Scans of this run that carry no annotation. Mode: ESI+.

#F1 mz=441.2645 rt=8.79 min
30-100%: 313.2740, 183.0416, 441.2640
5-30%: 155.0107, 314.2773, 337.2045, 421.2704, 98.9849, 201.0524, 319.1932, 273.0766, 127.0152, 393.2362, 184.0457, 85.1012
0-5%: 83.0840, 81.0689, 124.0480, 338.2012, 439.2429, 97.0988, 311.1494, 123.1174, 137.0579, 355.2139, 313.3596, 113.1331, 257.2427

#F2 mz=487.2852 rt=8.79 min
30-100%: 487.2816, 148.9970
5-30%: 431.2364, 375.1722, 263.0466, 339.2895, 319.1083, 340.2925, 374.2570, 259.0977, 376.1738
0-5%: 311.1572, 229.0898, 223.0362, 432.2339, 485.2595, 320.1165, 95.0858, 264.0508, 135.1144, 81.0710, 86.0975, 337.2041, 189.0508, 361.2715, 374.7797, 243.1035, 314.1347

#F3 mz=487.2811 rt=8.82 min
30-100%: 487.2822, 148.9978
5-30%: 339.2894, 375.1683, 431.2353, 263.0481, 319.1098
0-5%: 86.0965, 340.2944, 376.1770, 432.2378, 485.2668, 167.0099, 320.1135, 361.2704, 247.2402, 123.1147, 223.0322, 485.3598, 121.0984, 165.0708, 95.0846, 183.0807, 83.0858, 135.1191, 139.1107, 429.3018, 229.0867

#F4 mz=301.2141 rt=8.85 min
30-100%: 301.2165
5-30%: 163.0384, 175.0408, 239.0657, 210.1319, 163.1193, 219.0871
0-5%: 162.9018, 181.1227, 164.0717, 123.1150, 177.1310, 265.2036, 107.0446, 223.8615, 290.1425, 138.1357, 107.0880, 271.0793, 83.0837, 225.1837, 124.0464, 176.0419, 241.1399, 231.0971, 283.1544, 95.0851, 245.1569

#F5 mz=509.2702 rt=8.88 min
30-100%: 509.2650, 281.0788
5-30%: 251.0686, 170.9778, 282.0793, 265.0817, 463.2203, 252.0711, 267.1009, 168.0506, 205.0246
0-5%: 227.0024, 186.0615, 245.0143, 210.0754, 269.0779, 506.0862, 237.1160, 202.1040, 292.0899, 327.2285, 137.9040, 148.9333, 339.0282, 124.9318, 139.0978, 285.0316, 315.0489

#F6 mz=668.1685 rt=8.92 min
30-100%: 608.1454, 609.1578, 610.1461, 480.1347, 668.1703
5-30%: 611.1472, 520.1031, 478.0865, 508.1287, 509.1454, 482.1352, 507.1205, 345.2419, 465.1129, 510.1263, 492.1045, 580.1637, 623.2483, 466.1183, 481.1424, 536.1252, 522.1016, 582.1660, 535.1117, 538.1230, 506.0826
0-5%: 451.0969, 495.1158

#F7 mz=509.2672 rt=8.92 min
30-100%: 509.2642, 281.0804, 251.0680
5-30%: 170.9804, 282.0770, 265.0815, 124.9372, 507.3203, 299.0843, 269.0791, 300.1018, 252.0676, 266.0924, 507.2498, 267.1229, 281.1245, 367.3447, 112.0818, 229.0848, 327.2207, 451.1981, 262.1032, 299.0365, 322.1168, 486.3032, 256.2501, 153.1304, 118.0472

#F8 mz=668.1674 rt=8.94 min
30-100%: 608.1506, 609.1494, 480.1317, 610.1474, 508.1313, 668.1688
5-30%: 611.1440, 482.1316, 520.0967, 506.1150, 509.1263, 536.1101, 477.1259, 522.0792, 478.0917, 345.2399, 225.0428, 510.1278, 462.0913, 481.1126, 230.0840, 341.1595, 511.1625, 580.1514, 251.0732, 349.1409, 452.1266, 204.1378

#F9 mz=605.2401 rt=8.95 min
30-100%: 605.2389
5-30%: 349.1418, 501.2296, 345.2380, 545.2198, 473.2259, 243.1722, 350.1493, 475.2248, 502.2288, 401.1240, 125.0582, 415.1857, 519.2238, 487.2253, 547.2344, 519.2684, 517.2208, 548.2495
0-5%: 381.2928, 445.2288, 546.2261, 474.2023, 579.2745, 603.3047, 478.2162, 534.2205, 490.2386

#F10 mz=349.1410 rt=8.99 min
30-100%: 349.1370, 347.2534
5-30%: 135.0084, 77.0040, 189.0170, 197.1211, 250.0088, 347.0244, 160.9910, 83.0835, 287.0458, 202.9460, 227.0767, 325.0783, 205.0475, 109.0973, 245.0839
0-5%: 140.0891, 272.8189

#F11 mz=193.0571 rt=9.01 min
30-100%: 135.0445, 152.0276, 166.0622, 170.0569, 129.0285, 107.0816, 188.9675, 185.0636, 187.0601
5-30%: 183.0827, 161.0351, 170.0445, 173.0584

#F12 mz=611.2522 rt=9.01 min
30-100%: 608.2654, 611.2574
5-30%: 569.2382, 609.2559, 548.2394, 350.1357, 491.2186, 607.2752, 355.2015, 451.2206, 549.2581, 419.2207, 446.2151, 330.1936, 431.1941, 366.1740, 379.0631, 463.3525, 570.2520, 448.2263, 459.2113, 580.2640, 447.2201, 547.2336, 475.2154, 349.1399, 517.2475, 551.2647

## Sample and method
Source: Citrus sinensis
Instrument: maXis 4G
Preparation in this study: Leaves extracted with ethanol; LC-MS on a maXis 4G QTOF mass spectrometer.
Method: maXis 4G LC-MS
Extract: ethanol
Material: leaf
Title: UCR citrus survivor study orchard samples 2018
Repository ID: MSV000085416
